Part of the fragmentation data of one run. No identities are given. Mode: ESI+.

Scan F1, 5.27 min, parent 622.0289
peakList = {622.029: 100, 540.006: 12, 477.989: 5, 558.016: 5, 475.993: 3, 393.970: 3, 455.989: 2, 413.977: 2, 415.971: 2, 331.953: 2, 541.008: 1, 351.961: 1, 457.985: 1, 559.018: 1, 289.945: 1, 353.954: 1, 291.939: 1, 395.966: 1}

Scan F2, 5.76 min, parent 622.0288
peakList = {622.029: 100, 540.006: 11, 558.016: 4, 477.989: 4, 475.994: 3, 393.971: 2, 455.986: 2, 415.972: 2, 413.976: 1, 541.007: 1, 331.952: 1, 289.943: 1, 351.957: 1, 353.957: 1, 559.018: 1, 457.980: 1, 373.966: 1}

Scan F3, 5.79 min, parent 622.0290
peakList = {622.029: 100, 540.005: 12, 477.989: 5, 558.017: 4, 475.994: 3, 393.971: 2, 455.987: 2, 415.972: 2, 331.953: 1, 413.977: 1, 541.008: 1, 351.958: 1, 457.983: 1, 289.942: 1, 353.956: 1, 559.019: 1, 478.987: 1, 291.937: 1}

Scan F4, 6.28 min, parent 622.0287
peakList = {622.029: 100, 540.005: 11, 477.989: 5, 558.017: 4, 475.993: 2, 393.971: 2, 413.976: 2, 455.987: 2, 415.973: 2, 331.953: 2, 541.009: 1, 351.959: 1, 289.944: 1, 353.955: 1, 395.967: 1, 457.982: 1, 559.021: 1, 290.927: 1}

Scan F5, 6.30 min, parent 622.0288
peakList = {622.029: 100, 540.006: 11, 477.989: 4, 558.016: 4, 393.971: 3, 475.993: 3, 455.986: 2, 413.977: 2, 415.973: 2, 541.009: 1, 331.952: 1, 351.959: 1, 457.984: 1, 559.022: 1, 289.943: 1, 353.956: 1}

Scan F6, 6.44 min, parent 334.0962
peakList = {149.059: 100, 105.033: 51, 215.022: 24, 197.011: 23, 179.001: 14, 150.062: 11, 160.991: 9, 106.037: 5, 285.063: 5, 267.053: 4, 216.025: 2, 198.017: 2, 151.065: 1, 180.006: 1}

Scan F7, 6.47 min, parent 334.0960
peakList = {149.059: 100, 105.033: 56, 215.022: 26, 197.012: 22, 179.001: 12, 150.062: 10, 160.991: 7, 106.037: 5, 285.064: 4, 267.053: 3, 216.026: 2, 198.016: 1, 233.033: 1, 180.004: 1, 184.003: 1}

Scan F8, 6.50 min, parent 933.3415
peakList = {619.225: 100, 620.228: 35, 469.047: 11, 621.227: 11, 637.237: 10, 638.240: 3, 622.227: 3, 470.053: 2, 451.038: 1, 623.217: 1, 639.241: 1, 337.105: 1}

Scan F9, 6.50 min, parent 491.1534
peakList = {334.096: 100, 149.059: 74, 105.033: 44, 475.107: 37, 215.022: 15, 371.081: 15, 335.100: 12, 197.011: 12, 285.064: 11, 476.109: 10, 389.090: 9, 267.053: 9, 150.063: 8, 179.001: 7, 345.063: 5, 106.037: 5, 372.083: 4, 160.992: 4}

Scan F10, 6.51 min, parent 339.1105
peakList = {337.105: 100, 149.059: 22, 105.033: 21, 215.022: 7, 339.111: 3, 238.996: 3, 212.984: 3, 283.027: 3, 160.990: 3, 179.001: 3, 150.062: 2, 106.040: 2, 197.015: 2, 200.981: 1, 265.010: 1}

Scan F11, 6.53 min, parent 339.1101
peakList = {337.104: 100, 149.060: 23, 105.032: 14, 215.020: 4, 197.011: 4, 212.982: 3, 179.001: 3, 339.107: 3, 239.003: 3}

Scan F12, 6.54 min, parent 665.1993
peakList = {337.104: 100, 373.226: 19, 338.109: 16, 391.237: 4, 149.059: 4, 351.081: 4, 355.219: 3, 353.077: 2, 339.110: 1, 339.247: 1, 374.228: 1, 352.085: 1, 340.113: 1}

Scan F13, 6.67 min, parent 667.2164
peakList = {337.105: 100, 338.108: 17, 373.226: 15, 233.078: 10, 353.099: 8, 339.251: 7, 391.238: 5, 355.216: 4, 337.234: 4, 339.107: 2, 374.232: 2, 392.251: 2, 340.253: 1, 371.213: 1, 664.340: 1, 354.097: 1}

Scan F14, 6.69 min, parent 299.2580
peakList = {282.279: 100, 252.269: 56, 264.269: 36, 283.282: 17, 95.086: 9, 253.271: 9, 265.272: 9, 93.069: 5, 67.055: 4, 79.055: 4, 123.118: 4, 91.054: 3, 82.063: 3, 110.100: 3, 81.071: 3}

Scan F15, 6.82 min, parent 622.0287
peakList = {622.029: 100, 540.006: 13, 477.990: 5, 558.017: 5, 475.994: 3, 393.970: 2, 455.987: 2, 413.976: 2, 415.971: 2, 331.952: 2, 541.007: 1, 351.961: 1, 289.942: 1, 457.982: 1, 395.966: 1, 353.955: 1, 373.964: 1}

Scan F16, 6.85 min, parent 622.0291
peakList = {622.029: 100, 540.006: 12, 477.989: 5, 558.017: 4, 475.993: 3, 393.970: 2, 455.988: 2, 415.974: 2, 413.977: 2, 541.008: 1, 331.954: 1, 351.962: 1, 289.942: 1, 457.983: 1, 353.955: 1, 478.992: 1, 291.938: 1, 125.991: 1}

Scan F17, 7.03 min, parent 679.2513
peakList = {337.104: 100, 365.135: 84, 338.108: 19, 366.139: 13, 335.188: 6, 353.202: 6, 337.202: 5, 163.076: 3, 336.189: 3, 339.111: 3, 357.193: 3, 677.344: 3, 659.322: 3, 338.197: 2}

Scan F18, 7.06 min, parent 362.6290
peakList = {105.033: 100, 163.075: 84, 215.020: 18, 106.037: 12, 197.012: 12, 179.003: 9, 164.078: 7, 160.990: 5}

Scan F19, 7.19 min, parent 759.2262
peakList = {435.089: 100, 399.112: 35, 437.086: 33, 436.093: 27, 417.079: 26, 163.075: 11, 381.103: 11, 400.117: 8, 419.075: 7, 215.023: 5, 438.092: 5, 418.081: 5, 197.013: 3, 313.050: 3, 105.033: 3, 341.071: 2, 479.076: 2, 359.080: 2}

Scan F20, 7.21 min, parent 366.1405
peakList = {366.140: 100, 105.033: 50, 163.076: 20, 243.098: 15, 244.105: 3, 253.019: 3, 106.037: 3, 215.023: 2}

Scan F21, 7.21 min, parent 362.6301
peakList = {105.034: 100, 163.075: 49, 215.023: 28, 197.013: 22, 179.002: 13, 106.036: 10, 164.079: 8, 160.991: 6, 243.100: 3, 341.068: 2, 319.050: 2, 233.034: 2, 198.015: 2, 255.057: 2, 295.086: 2, 216.029: 1, 359.078: 1, 237.042: 1}

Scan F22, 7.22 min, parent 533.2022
peakList = {163.075: 100, 503.139: 93, 105.034: 83, 362.129: 67, 399.113: 64, 521.150: 29, 301.110: 28, 504.144: 27, 215.023: 20, 381.102: 18, 400.116: 16, 197.012: 12, 164.079: 10, 106.037: 10, 179.001: 9, 363.131: 8, 522.153: 8, 209.065: 5}

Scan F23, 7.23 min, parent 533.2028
peakList = {163.075: 100, 503.139: 100, 105.033: 99, 399.112: 72, 362.129: 67, 301.109: 31, 504.145: 30, 521.151: 25, 381.101: 23, 215.023: 16, 197.012: 15, 400.117: 14, 164.079: 12, 179.002: 11, 319.051: 9, 363.130: 8, 149.061: 8, 106.037: 7}

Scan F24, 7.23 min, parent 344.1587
peakList = {105.034: 100, 163.075: 94, 164.079: 12, 106.037: 10, 165.081: 1}

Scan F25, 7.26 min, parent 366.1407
peakList = {366.140: 100, 105.034: 52, 243.099: 32, 163.076: 21, 244.104: 10, 106.037: 4, 164.080: 3, 253.012: 3}

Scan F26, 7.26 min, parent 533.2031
peakList = {503.140: 100, 163.076: 83, 105.034: 69, 362.129: 67, 399.113: 64, 521.149: 41, 301.111: 32, 504.143: 31, 381.103: 17, 319.050: 15, 215.023: 15, 400.118: 14, 197.013: 14, 522.153: 14, 164.080: 9, 363.133: 7, 179.002: 7, 261.079: 7}

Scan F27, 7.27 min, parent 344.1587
peakList = {105.034: 100, 163.075: 90, 164.079: 11, 106.037: 9}

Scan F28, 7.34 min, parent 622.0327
peakList = {622.032: 100, 540.009: 11, 477.991: 5, 558.020: 4, 393.973: 3, 475.997: 3, 455.990: 3, 321.242: 2, 413.978: 2, 415.975: 2, 541.014: 1, 331.956: 1, 351.962: 1, 289.945: 1, 457.986: 1, 353.956: 1, 291.938: 1, 559.024: 1}

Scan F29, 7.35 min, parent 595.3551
peakList = {595.352: 100, 593.348: 22, 593.682: 20, 133.086: 8, 177.113: 4, 121.065: 4, 144.075: 4, 365.139: 4, 451.236: 3, 407.205: 3, 495.264: 3, 124.081: 3, 355.220: 2, 207.058: 2, 89.061: 2, 166.088: 2, 165.089: 2, 578.668: 2}

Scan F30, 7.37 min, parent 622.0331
peakList = {622.033: 100, 540.009: 12, 477.993: 5, 558.021: 5, 475.997: 3, 393.973: 3, 455.990: 3, 413.978: 2, 541.012: 2, 415.974: 2, 331.957: 1, 351.962: 1, 321.245: 1, 289.943: 1, 353.957: 1, 457.984: 1, 329.961: 1, 559.024: 1}

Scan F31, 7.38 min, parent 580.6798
peakList = {580.678: 100, 578.670: 28, 579.006: 22, 337.203: 12, 359.295: 7, 133.086: 6, 407.208: 6, 495.255: 6, 451.235: 5, 578.875: 4, 144.076: 4, 233.073: 4, 177.115: 4, 166.091: 4, 578.374: 4, 277.097: 4, 323.272: 3, 355.219: 3}

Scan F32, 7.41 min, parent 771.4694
peakList = {771.466: 100, 399.289: 6, 133.087: 5, 247.208: 5, 768.974: 3, 144.075: 3, 768.452: 3, 177.113: 3, 291.238: 2, 353.178: 2, 769.455: 2, 769.495: 2, 400.290: 2, 188.104: 1, 155.098: 1, 166.091: 1, 165.091: 1, 89.060: 1}

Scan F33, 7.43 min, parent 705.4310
peakList = {705.428: 100, 365.139: 6, 133.086: 5, 702.919: 4, 702.416: 4, 247.209: 3, 89.061: 3, 177.114: 2, 144.079: 2, 703.423: 2, 291.236: 1, 166.086: 1, 121.065: 1, 165.093: 1, 188.102: 1, 451.232: 1, 407.205: 1, 424.206: 1}

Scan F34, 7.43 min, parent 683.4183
peakList = {683.414: 100, 680.907: 4, 680.407: 4, 133.086: 3, 247.208: 2, 89.060: 2, 291.234: 2, 177.115: 2, 121.063: 1, 681.432: 1, 341.264: 1, 165.091: 1, 102.069: 1, 147.077: 1, 365.140: 1, 451.241: 1, 124.082: 1, 407.209: 1}

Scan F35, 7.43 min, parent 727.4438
peakList = {727.441: 100, 724.431: 5, 291.235: 4, 177.113: 4, 365.139: 4, 247.208: 4, 366.140: 4, 724.935: 3, 133.089: 3, 423.206: 2, 89.059: 2, 155.099: 2, 625.853: 1, 121.062: 1, 669.383: 1, 166.090: 1, 102.070: 1, 451.226: 1}

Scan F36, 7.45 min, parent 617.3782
peakList = {617.374: 100, 540.009: 24, 477.992: 10, 558.021: 7, 393.970: 7, 475.998: 6, 455.990: 5, 415.976: 4, 614.363: 4, 413.981: 3, 331.958: 3, 614.867: 3, 133.086: 3, 121.065: 2, 351.963: 1, 615.376: 1, 165.089: 1, 353.958: 1}

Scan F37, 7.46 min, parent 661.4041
peakList = {661.400: 100, 365.139: 6, 658.388: 5, 133.085: 4, 177.111: 3, 658.891: 2, 247.203: 2, 291.233: 2, 89.062: 2, 366.138: 1, 659.399: 1, 102.068: 1, 121.062: 1, 595.359: 1, 251.080: 1, 131.068: 1, 407.206: 1, 659.889: 1}

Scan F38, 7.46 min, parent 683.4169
peakList = {683.414: 100, 680.409: 6, 247.207: 4, 680.907: 4, 133.085: 4, 681.413: 3, 341.268: 3, 365.136: 2, 617.367: 2, 366.147: 2, 121.063: 2, 155.099: 2, 451.231: 2}

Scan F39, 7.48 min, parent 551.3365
peakList = {551.333: 100, 548.825: 8, 548.328: 7, 133.085: 4, 549.321: 4, 121.063: 3, 247.205: 3, 147.083: 3, 419.232: 2, 525.287: 2, 509.249: 2, 495.253: 2, 407.205: 2, 508.277: 2, 89.060: 2, 287.150: 1, 451.231: 1}

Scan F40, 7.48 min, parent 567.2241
peakList = {567.225: 100, 445.186: 20, 347.113: 16, 446.190: 5, 565.253: 2, 348.122: 2, 564.426: 2, 233.081: 1, 545.288: 1, 447.192: 1, 564.340: 1, 371.217: 1}

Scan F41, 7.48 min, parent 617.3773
peakList = {540.011: 100, 617.374: 98, 319.227: 46, 477.992: 33, 558.020: 33, 455.989: 18, 393.973: 17, 475.998: 16, 320.231: 16, 413.978: 13, 415.976: 11, 331.955: 9, 373.971: 6, 351.962: 6, 457.989: 6, 353.958: 6, 494.012: 5, 615.375: 5}

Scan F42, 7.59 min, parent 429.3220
peakList = {429.322: 100, 324.325: 4}

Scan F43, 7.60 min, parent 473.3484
peakList = {473.350: 100, 331.220: 4}

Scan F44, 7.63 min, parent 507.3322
peakList = {507.332: 100, 251.083: 5, 467.354: 5, 439.266: 4, 319.225: 4, 381.198: 3, 339.229: 3}

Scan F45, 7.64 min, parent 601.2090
peakList = {601.209: 100, 381.098: 32, 233.080: 26, 382.101: 7, 479.171: 4, 234.083: 3, 247.246: 1, 480.172: 1, 283.266: 1, 163.077: 1, 409.124: 1, 105.034: 1, 265.256: 1, 261.109: 1, 383.101: 1, 149.059: 1, 139.110: 1, 319.238: 1}

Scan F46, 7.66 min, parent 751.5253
peakList = {751.524: 100, 423.201: 3, 319.227: 1, 320.233: 1, 351.242: 1, 323.252: 1}

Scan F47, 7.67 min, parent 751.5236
peakList = {751.523: 100, 749.472: 1, 423.199: 1}

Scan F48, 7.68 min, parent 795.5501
peakList = {795.551: 100, 607.561: 6, 606.556: 4, 608.566: 2, 729.943: 2, 605.549: 1, 341.305: 1}

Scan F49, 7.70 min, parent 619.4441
peakList = {619.444: 100, 540.009: 44, 477.993: 17, 558.022: 15, 475.996: 10, 393.973: 9, 455.990: 7, 415.975: 7, 413.980: 6, 331.956: 4, 541.012: 3, 351.962: 3, 353.958: 3, 457.986: 2, 291.940: 2, 373.966: 2, 287.951: 2, 289.944: 1}

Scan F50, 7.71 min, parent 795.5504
peakList = {795.550: 100, 607.565: 5, 606.555: 2, 729.932: 2, 605.558: 1, 731.942: 1, 608.574: 1}

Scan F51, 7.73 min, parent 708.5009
peakList = {707.497: 100, 708.501: 39}

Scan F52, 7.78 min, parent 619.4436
peakList = {619.444: 100, 540.010: 28, 477.994: 11, 558.021: 9, 475.996: 6, 393.974: 6, 455.989: 5, 415.974: 4, 413.980: 4, 331.956: 3, 541.010: 2, 351.961: 2, 289.944: 2, 457.989: 2, 478.989: 1, 291.940: 1, 353.958: 1, 373.963: 1}

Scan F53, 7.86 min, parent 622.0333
peakList = {622.033: 100, 540.010: 12, 619.445: 9, 477.992: 4, 558.022: 4, 325.201: 4, 620.446: 3, 475.996: 3, 393.973: 2, 455.990: 2, 413.981: 2, 415.976: 2, 541.013: 1, 331.954: 1, 351.962: 1, 457.987: 1, 289.945: 1, 353.959: 1}

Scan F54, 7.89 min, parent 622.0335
peakList = {622.032: 100, 325.200: 20, 540.009: 12, 619.444: 10, 477.992: 4, 620.447: 4, 558.021: 4, 475.997: 3, 393.973: 3, 455.991: 2, 415.975: 2, 541.015: 1, 413.980: 1, 331.957: 1, 289.943: 1, 351.962: 1, 326.203: 1, 145.085: 1}

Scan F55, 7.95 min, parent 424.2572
peakList = {180.990: 100, 152.995: 65, 162.980: 42, 134.984: 19, 199.001: 14, 181.994: 5, 153.997: 3, 237.051: 3, 106.989: 3, 163.983: 2, 171.008: 2, 182.995: 1}

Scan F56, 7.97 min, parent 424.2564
peakList = {180.990: 100, 152.995: 70, 162.979: 36, 134.985: 22, 199.000: 15, 181.993: 6, 237.051: 5, 153.998: 4, 171.009: 2, 200.006: 2, 98.976: 2, 200.975: 2, 255.063: 2}

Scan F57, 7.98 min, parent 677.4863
peakList = {677.485: 100, 337.108: 20, 538.525: 10, 497.393: 3, 539.523: 3}

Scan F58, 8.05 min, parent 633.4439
peakList = {633.448: 100, 631.424: 11, 622.034: 2}

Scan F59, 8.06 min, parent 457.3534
peakList = {457.351: 100, 229.162: 11, 455.353: 9, 207.178: 7, 233.152: 5, 437.347: 5, 247.170: 4, 135.120: 3, 208.176: 3, 147.116: 3}

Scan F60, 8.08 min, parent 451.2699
peakList = {451.271: 100, 395.203: 13}

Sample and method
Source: Homo sapiens
Instrument: maXis
Preparation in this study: Standard methanol extraction of feces; C18 reversed-phase UHPLC; Bruker maXis Impact Q-TOF, positive mode LC-MS/MS.
Study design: Untargeted LC-MS/MS metabolomics of human fecal samples extracted with methanol.
Sample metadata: extract: methanol; method: C18 RP-UHPLC, positive mode, maXis Impact; material: feces
Data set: DDW fecal samples
